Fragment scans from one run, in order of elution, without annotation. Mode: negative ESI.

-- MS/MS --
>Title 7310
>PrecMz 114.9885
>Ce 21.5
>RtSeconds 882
mass/charge | Abundance
--- | ---
114.9888 | 3
99.9243 | 100
97.9299 | 12
69.9541 | 16
69.9499 | 6
68.9942 | 31

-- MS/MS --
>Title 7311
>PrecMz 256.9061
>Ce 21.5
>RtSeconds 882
mass/charge | Abundance
--- | ---
210.9484 | 6
198.8636 | 100
70.9499 | 11
70.9456 | 9

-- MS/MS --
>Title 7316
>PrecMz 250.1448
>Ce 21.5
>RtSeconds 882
mass/charge | Abundance
--- | ---
250.1446 | 100
214.9849 | 4
206.8595 | 3
71.1286 | 8
71.1250 | 13
71.1183 | 4
65.3879 | 3
64.6416 | 4
57.3247 | 4

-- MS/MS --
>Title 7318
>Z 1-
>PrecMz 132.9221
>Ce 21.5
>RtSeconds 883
mass/charge | Abundance
--- | ---
132.9221 | 19
116.9194 | 5
115.9193 | 100
100.9320 | 6

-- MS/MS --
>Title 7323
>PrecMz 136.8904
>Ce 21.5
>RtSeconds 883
mass/charge | Abundance
--- | ---
136.8904 | 100
93.0441 | 6
93.0331 | 20
59.0244 | 3

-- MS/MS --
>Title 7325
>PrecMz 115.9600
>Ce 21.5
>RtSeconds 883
mass/charge | Abundance
--- | ---
115.9600 | 7
99.9243 | 100
70.1610 | 20

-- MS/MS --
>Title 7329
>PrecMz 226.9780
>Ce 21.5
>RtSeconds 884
mass/charge | Abundance
--- | ---
173.9667 | 1
163.8434 | 1
158.9742 | 1
112.9842 | 100
70.9499 | 4
70.9457 | 2
68.9940 | 6
54.0795 | 1

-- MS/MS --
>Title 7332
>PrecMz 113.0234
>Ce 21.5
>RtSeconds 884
mass/charge | Abundance
--- | ---
68.9942 | 100
59.0487 | 1

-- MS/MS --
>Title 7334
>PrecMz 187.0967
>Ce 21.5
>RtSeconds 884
mass/charge | Abundance
--- | ---
187.0967 | 100
159.8929 | 24
158.8918 | 15
143.8975 | 11
142.9274 | 7
142.8972 | 6
125.0959 | 44
113.9248 | 11
99.9244 | 10
71.0974 | 17
71.0931 | 9

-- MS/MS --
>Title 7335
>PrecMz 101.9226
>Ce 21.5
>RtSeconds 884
mass/charge | Abundance
--- | ---
101.9227 | 52
99.9242 | 100

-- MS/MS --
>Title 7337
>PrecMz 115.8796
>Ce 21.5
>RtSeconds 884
mass/charge | Abundance
--- | ---
115.8820 | 5
99.9243 | 100

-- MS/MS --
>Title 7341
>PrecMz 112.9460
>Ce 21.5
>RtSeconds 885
mass/charge | Abundance
--- | ---
68.9942 | 100
59.0486 | 1

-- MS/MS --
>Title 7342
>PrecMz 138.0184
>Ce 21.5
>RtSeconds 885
mass/charge | Abundance
--- | ---
138.0184 | 100
108.0201 | 14
51.9195 | 4

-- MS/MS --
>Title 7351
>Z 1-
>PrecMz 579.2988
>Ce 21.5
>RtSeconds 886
mass/charge | Abundance
--- | ---
537.8391 | 24
444.8030 | 30
433.0938 | 25
372.7902 | 28
206.1487 | 30
201.0533 | 29
144.9224 | 100
115.9192 | 54
74.8970 | 24
64.0761 | 24

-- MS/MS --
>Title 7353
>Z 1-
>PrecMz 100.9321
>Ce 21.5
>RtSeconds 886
mass/charge | Abundance
--- | ---
100.9321 | 100
83.9293 | 1

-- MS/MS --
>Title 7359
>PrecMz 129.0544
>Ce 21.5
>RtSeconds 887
mass/charge | Abundance
--- | ---
129.0542 | 56
99.9244 | 100
93.9936 | 49
85.0281 | 85
78.9673 | 47

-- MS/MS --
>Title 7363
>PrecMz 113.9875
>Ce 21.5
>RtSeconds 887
mass/charge | Abundance
--- | ---
113.9875 | 19
97.9299 | 16
69.9975 | 85
68.9942 | 100
66.9742 | 3

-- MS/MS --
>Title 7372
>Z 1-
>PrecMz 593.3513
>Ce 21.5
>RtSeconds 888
mass/charge | Abundance
--- | ---
254.0646 | 2
239.0270 | 2
158.9744 | 100
115.9193 | 34
100.9320 | 14
59.0387 | 1

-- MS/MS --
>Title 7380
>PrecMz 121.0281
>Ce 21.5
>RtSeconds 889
mass/charge | Abundance
--- | ---
121.0281 | 100
76.0193 | 4

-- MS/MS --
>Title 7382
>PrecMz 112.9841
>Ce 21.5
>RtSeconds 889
mass/charge | Abundance
--- | ---
112.9842 | 10
68.9942 | 100

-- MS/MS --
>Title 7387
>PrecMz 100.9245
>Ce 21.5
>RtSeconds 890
mass/charge | Abundance
--- | ---
100.9245 | 100
83.9295 | 2

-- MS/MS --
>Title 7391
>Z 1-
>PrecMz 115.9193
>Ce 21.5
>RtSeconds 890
mass/charge | Abundance
--- | ---
115.9193 | 100
99.9242 | 11

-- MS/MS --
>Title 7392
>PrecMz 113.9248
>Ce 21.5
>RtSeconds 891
mass/charge | Abundance
--- | ---
113.9248 | 100
97.9298 | 10
78.8902 | 1
69.9975 | 49
68.9942 | 57

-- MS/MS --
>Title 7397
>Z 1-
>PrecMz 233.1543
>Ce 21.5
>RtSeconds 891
mass/charge | Abundance
--- | ---
233.1543 | 100
201.9410 | 2
188.9422 | 2
99.0111 | 2

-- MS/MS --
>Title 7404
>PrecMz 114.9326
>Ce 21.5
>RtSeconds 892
mass/charge | Abundance
--- | ---
114.9327 | 100
99.9243 | 64
97.9297 | 10
68.9942 | 20
55.0585 | 1

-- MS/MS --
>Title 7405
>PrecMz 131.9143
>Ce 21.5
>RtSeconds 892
mass/charge | Abundance
--- | ---
115.9193 | 100
100.9321 | 7
99.9244 | 11
71.9710 | 1

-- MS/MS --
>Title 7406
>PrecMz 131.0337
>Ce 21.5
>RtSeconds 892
mass/charge | Abundance
--- | ---
131.0337 | 8
113.9248 | 100
99.9244 | 57
98.9371 | 6
87.0435 | 21
85.0647 | 8
75.9453 | 6
65.9640 | 5

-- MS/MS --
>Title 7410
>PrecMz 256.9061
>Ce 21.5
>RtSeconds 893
mass/charge | Abundance
--- | ---
198.8637 | 100
99.9244 | 4
97.9299 | 3
92.9838 | 2
90.1147 | 2
71.0719 | 7
71.0676 | 5

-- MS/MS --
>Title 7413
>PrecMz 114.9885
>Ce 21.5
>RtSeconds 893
mass/charge | Abundance
--- | ---
99.9243 | 100
97.9296 | 12
68.9942 | 13
62.0404 | 2

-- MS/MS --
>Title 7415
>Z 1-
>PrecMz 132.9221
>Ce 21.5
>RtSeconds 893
mass/charge | Abundance
--- | ---
132.9221 | 20
116.9196 | 4
115.9193 | 100
100.9321 | 7

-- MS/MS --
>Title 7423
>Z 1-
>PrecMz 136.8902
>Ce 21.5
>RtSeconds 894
mass/charge | Abundance
--- | ---
136.8904 | 100
93.0442 | 7
93.0331 | 14

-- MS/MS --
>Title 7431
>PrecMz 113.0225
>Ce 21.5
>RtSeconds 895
mass/charge | Abundance
--- | ---
70.5752 | 1
68.9942 | 100
59.0488 | 1

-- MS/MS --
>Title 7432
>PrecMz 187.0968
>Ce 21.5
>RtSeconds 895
mass/charge | Abundance
--- | ---
187.0970 | 100
159.8927 | 17
158.8924 | 11
143.8976 | 14
142.9281 | 5
142.8970 | 14
125.0958 | 43
115.9198 | 6
113.9248 | 13
99.9242 | 9
98.9372 | 6
66.0881 | 5
61.0081 | 4

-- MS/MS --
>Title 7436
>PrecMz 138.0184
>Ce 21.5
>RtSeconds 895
mass/charge | Abundance
--- | ---
138.0184 | 100
108.0203 | 9
91.0567 | 5
80.9039 | 4
72.9694 | 5

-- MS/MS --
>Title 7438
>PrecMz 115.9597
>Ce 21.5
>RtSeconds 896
mass/charge | Abundance
--- | ---
115.9612 | 5
99.9243 | 100

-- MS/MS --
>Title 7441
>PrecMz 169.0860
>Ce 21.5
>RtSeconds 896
mass/charge | Abundance
--- | ---
169.0858 | 32
125.0957 | 100
125.0592 | 7
77.8761 | 6

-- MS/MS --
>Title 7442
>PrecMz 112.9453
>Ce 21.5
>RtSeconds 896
mass/charge | Abundance
--- | ---
70.8043 | 1
68.9942 | 100

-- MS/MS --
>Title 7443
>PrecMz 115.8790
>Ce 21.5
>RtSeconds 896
mass/charge | Abundance
--- | ---
115.8784 | 6
99.9243 | 100
71.0931 | 11

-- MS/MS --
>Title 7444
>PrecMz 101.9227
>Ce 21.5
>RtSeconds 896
mass/charge | Abundance
--- | ---
101.9225 | 54
99.9243 | 100
70.9818 | 15

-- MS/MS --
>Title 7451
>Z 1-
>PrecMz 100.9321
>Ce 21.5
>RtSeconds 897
mass/charge | Abundance
--- | ---
100.9625 | 1
100.9321 | 100
100.9245 | 34
100.8985 | 1
99.9243 | 36

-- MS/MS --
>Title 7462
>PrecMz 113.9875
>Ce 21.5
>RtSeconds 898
mass/charge | Abundance
--- | ---
113.9875 | 17
97.9300 | 15
76.0078 | 2
69.9976 | 88
68.9942 | 100

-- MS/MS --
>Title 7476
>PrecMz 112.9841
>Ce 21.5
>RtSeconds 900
mass/charge | Abundance
--- | ---
112.9841 | 11
68.9942 | 100
59.0486 | 1

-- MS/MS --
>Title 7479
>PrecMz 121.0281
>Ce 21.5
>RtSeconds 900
mass/charge | Abundance
--- | ---
121.0281 | 100
104.6645 | 3
70.6914 | 3
70.4967 | 7
70.4925 | 18
62.2910 | 3

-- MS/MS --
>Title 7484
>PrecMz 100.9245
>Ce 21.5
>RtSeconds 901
mass/charge | Abundance
--- | ---
100.9245 | 100
90.9809 | 2

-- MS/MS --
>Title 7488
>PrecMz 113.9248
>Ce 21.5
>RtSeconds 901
mass/charge | Abundance
--- | ---
113.9248 | 98
97.9297 | 11
70.0086 | 22
69.9976 | 89
68.9942 | 100
57.0327 | 2

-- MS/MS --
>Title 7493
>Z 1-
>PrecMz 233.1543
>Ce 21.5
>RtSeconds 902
mass/charge | Abundance
--- | ---
233.1542 | 100
188.9417 | 3
180.0539 | 2
83.0486 | 2
53.0104 | 1

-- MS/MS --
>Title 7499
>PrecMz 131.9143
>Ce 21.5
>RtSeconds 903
mass/charge | Abundance
--- | ---
115.9193 | 100
100.9320 | 6
99.9242 | 8
93.1266 | 2
52.9953 | 2

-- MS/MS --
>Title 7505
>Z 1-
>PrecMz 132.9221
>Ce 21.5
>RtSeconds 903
mass/charge | Abundance
--- | ---
132.9221 | 22
116.9197 | 4
115.9193 | 100
100.9320 | 5

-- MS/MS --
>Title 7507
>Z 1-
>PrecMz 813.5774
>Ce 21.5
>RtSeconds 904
mass/charge | Abundance
--- | ---
726.5146 | 46
505.3349 | 9
447.2881 | 12
324.3713 | 6
311.2980 | 7
298.3029 | 6
279.2328 | 89
269.2485 | 100
255.2329 | 7
253.0915 | 8
208.1248 | 6

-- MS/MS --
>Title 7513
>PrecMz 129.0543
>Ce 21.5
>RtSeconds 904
mass/charge | Abundance
--- | ---
129.0538 | 39
122.5237 | 21
114.8074 | 22
71.1300 | 34
71.1266 | 100
71.1204 | 23
62.4635 | 21
60.3114 | 21
56.9385 | 23
50.9985 | 19

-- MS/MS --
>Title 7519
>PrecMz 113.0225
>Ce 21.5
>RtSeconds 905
mass/charge | Abundance
--- | ---
68.9942 | 100
59.0487 | 1

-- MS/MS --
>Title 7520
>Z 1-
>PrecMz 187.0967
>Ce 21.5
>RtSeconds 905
mass/charge | Abundance
--- | ---
187.0966 | 100
159.8927 | 22
158.8922 | 10
143.8974 | 12
125.0958 | 56
116.9270 | 8
115.9189 | 8
113.9253 | 8
99.9243 | 10
71.0879 | 6

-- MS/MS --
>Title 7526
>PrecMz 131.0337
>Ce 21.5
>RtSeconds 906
mass/charge | Abundance
--- | ---
131.0334 | 37
113.9249 | 100
99.9242 | 38
87.0434 | 44
85.0643 | 26

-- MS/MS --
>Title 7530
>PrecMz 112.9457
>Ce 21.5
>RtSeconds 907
mass/charge | Abundance
--- | ---
68.9942 | 100
59.0487 | 1

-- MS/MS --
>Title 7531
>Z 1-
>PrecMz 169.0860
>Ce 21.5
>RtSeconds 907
mass/charge | Abundance
--- | ---
169.0857 | 28
125.0958 | 100
125.0593 | 9
70.9482 | 36

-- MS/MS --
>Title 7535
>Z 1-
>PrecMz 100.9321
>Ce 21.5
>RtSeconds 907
mass/charge | Abundance
--- | ---
101.0233 | 2
100.9321 | 100
100.9245 | 44
100.9031 | 2
99.9243 | 39

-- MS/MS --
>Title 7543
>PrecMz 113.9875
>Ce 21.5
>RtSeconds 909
mass/charge | Abundance
--- | ---
113.9876 | 15
97.9297 | 7
74.9744 | 3
71.0147 | 11
70.8982 | 3
69.9976 | 82
68.9942 | 100

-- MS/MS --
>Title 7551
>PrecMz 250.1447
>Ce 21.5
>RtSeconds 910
mass/charge | Abundance
--- | ---
250.1446 | 100
149.4225 | 4
104.3698 | 4
97.2678 | 3
84.2748 | 3
70.6275 | 26
50.7874 | 3

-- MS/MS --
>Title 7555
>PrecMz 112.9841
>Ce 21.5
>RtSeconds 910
mass/charge | Abundance
--- | ---
112.9841 | 10
68.9942 | 100

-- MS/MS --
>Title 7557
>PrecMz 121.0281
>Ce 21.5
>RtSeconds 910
mass/charge | Abundance
--- | ---
121.0282 | 100
87.5271 | 3
87.2529 | 3
70.9804 | 19
60.3287 | 3
59.8669 | 3
52.6068 | 3
51.3632 | 3

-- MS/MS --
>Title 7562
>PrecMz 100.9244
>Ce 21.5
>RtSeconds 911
mass/charge | Abundance
--- | ---
100.9245 | 100
90.9251 | 3

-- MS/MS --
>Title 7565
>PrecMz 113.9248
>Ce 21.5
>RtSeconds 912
mass/charge | Abundance
--- | ---
113.9248 | 62
97.9300 | 8
69.9976 | 87
68.9942 | 100

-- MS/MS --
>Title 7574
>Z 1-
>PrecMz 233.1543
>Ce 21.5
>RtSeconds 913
mass/charge | Abundance
--- | ---
233.1542 | 100
188.9424 | 3
68.9047 | 52
60.0527 | 2

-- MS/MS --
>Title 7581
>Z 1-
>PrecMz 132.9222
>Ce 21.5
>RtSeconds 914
mass/charge | Abundance
--- | ---
132.9221 | 18
116.9271 | 1
116.9194 | 4
115.9193 | 100
100.9322 | 5
71.0713 | 2
71.0670 | 1

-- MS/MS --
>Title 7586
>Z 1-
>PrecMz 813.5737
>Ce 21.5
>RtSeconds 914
mass/charge | Abundance
--- | ---
726.5267 | 3
640.2551 | 2
505.3401 | 7
279.2328 | 75
279.2019 | 2
269.2486 | 100
253.0923 | 8
235.0819 | 5
216.9404 | 2
67.9077 | 2

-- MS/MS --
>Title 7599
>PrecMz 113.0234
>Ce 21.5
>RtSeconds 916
mass/charge | Abundance
--- | ---
70.5754 | 1
68.9942 | 100
59.0486 | 1

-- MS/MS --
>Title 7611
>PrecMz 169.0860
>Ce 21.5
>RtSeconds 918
mass/charge | Abundance
--- | ---
169.0859 | 36
134.9735 | 6
125.0958 | 100
71.0487 | 9

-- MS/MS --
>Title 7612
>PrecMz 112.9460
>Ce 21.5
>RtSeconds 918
mass/charge | Abundance
--- | ---
70.4700 | 1
68.9942 | 100
59.0488 | 1

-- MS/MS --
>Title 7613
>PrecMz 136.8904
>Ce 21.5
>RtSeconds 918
mass/charge | Abundance
--- | ---
136.8904 | 100
93.0329 | 16

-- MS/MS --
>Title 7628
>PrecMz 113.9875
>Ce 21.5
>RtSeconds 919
mass/charge | Abundance
--- | ---
113.9875 | 18
110.0899 | 2
97.9296 | 15
69.9976 | 92
68.9942 | 100
57.0331 | 2
56.9869 | 2

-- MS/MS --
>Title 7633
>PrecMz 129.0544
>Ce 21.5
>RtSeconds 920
mass/charge | Abundance
--- | ---
129.0548 | 96
99.9246 | 100
98.9092 | 96
96.0431 | 85
56.9478 | 76

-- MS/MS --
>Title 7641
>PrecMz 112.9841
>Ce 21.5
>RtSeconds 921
mass/charge | Abundance
--- | ---
112.9841 | 9
70.7310 | 1
68.9942 | 100
59.0487 | 1

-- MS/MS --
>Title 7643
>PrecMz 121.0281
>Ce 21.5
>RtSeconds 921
mass/charge | Abundance
--- | ---
121.0281 | 100
94.0283 | 4
79.9300 | 4
58.0346 | 3

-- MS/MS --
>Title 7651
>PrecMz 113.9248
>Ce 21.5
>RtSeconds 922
mass/charge | Abundance
--- | ---
113.9248 | 100
97.9297 | 8
69.9976 | 58
68.9942 | 63

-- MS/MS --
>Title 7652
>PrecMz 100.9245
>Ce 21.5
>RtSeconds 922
mass/charge | Abundance
--- | ---
100.9245 | 100
83.9287 | 2

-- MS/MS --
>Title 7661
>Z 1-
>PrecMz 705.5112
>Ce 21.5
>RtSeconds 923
mass/charge | Abundance
--- | ---
649.8813 | 60
572.6827 | 76
279.2332 | 100
278.8947 | 61
140.0677 | 74
98.0921 | 68
95.9104 | 63
63.8989 | 64

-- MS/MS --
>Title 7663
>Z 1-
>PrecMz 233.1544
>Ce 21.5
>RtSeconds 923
mass/charge | Abundance
--- | ---
233.1542 | 100
224.1906 | 2
169.9125 | 2
83.0485 | 2
68.9045 | 47

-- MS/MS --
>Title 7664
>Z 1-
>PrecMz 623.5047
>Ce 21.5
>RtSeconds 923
mass/charge | Abundance
--- | ---
623.5041 | 100
510.4415 | 2
336.8777 | 2
232.2663 | 2
205.1577 | 3
147.9353 | 2
128.9861 | 2
60.9524 | 2

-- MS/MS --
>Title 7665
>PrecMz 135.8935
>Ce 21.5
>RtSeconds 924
mass/charge | Abundance
--- | ---
135.8935 | 100
99.0934 | 5
91.9302 | 5
56.0794 | 6

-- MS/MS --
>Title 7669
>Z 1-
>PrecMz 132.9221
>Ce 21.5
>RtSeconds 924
mass/charge | Abundance
--- | ---
132.9221 | 20
116.9268 | 1
116.9195 | 4
115.9193 | 100
100.9321 | 6
69.9435 | 1
69.9393 | 4

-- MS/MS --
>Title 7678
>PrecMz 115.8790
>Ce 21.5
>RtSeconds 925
mass/charge | Abundance
--- | ---
115.8813 | 5
99.9242 | 100

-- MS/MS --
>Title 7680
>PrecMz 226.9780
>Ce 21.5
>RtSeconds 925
mass/charge | Abundance
--- | ---
158.9743 | 5
136.9021 | 1
115.9197 | 3
112.9842 | 100
92.0789 | 1
68.9941 | 6

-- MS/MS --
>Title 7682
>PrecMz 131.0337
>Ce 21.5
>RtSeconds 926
mass/charge | Abundance
--- | ---
131.0339 | 17
113.9248 | 100
113.0228 | 5
99.9243 | 37
98.9377 | 8
87.0436 | 27
85.0643 | 7

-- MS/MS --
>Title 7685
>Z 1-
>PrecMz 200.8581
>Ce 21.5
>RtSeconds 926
mass/charge | Abundance
--- | ---
200.8582 | 100
99.9242 | 7

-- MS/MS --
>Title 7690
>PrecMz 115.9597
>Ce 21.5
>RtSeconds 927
mass/charge | Abundance
--- | ---
115.9569 | 5
99.9243 | 100
71.0965 | 10

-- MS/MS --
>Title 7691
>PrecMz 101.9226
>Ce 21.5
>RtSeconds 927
mass/charge | Abundance
--- | ---
101.9225 | 59
99.9242 | 100
57.0331 | 3

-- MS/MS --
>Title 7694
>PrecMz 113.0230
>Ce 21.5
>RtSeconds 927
mass/charge | Abundance
--- | ---
68.9942 | 100
59.0487 | 2

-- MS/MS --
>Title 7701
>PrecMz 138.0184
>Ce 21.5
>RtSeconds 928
mass/charge | Abundance
--- | ---
138.0184 | 100
112.7266 | 5
108.0202 | 7
79.3515 | 4
75.5033 | 4
69.5127 | 39
69.5084 | 24

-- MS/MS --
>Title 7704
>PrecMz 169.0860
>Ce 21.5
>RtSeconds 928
mass/charge | Abundance
--- | ---
169.0865 | 38
125.0958 | 100
125.0598 | 10
71.0484 | 10

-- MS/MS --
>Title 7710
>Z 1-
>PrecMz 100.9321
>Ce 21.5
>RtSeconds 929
mass/charge | Abundance
--- | ---
100.9321 | 100
57.0329 | 1

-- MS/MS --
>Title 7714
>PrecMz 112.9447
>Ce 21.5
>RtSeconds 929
mass/charge | Abundance
--- | ---
68.9942 | 100
59.0488 | 1

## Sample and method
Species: Solanum lycopersicum
Acquired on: Thermo Q Exactive Plus Orbitrap
This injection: extract: isopropanol/chloroform/methanol lipid extraction; treatment: control (no waterlogging); strain: Moneymaker; method: C30 reversed phase, negative mode; material: roots; chromatography: Reversed phase; Thermo Accucore C30 (150 x 2.1mm,2.6um)
Project: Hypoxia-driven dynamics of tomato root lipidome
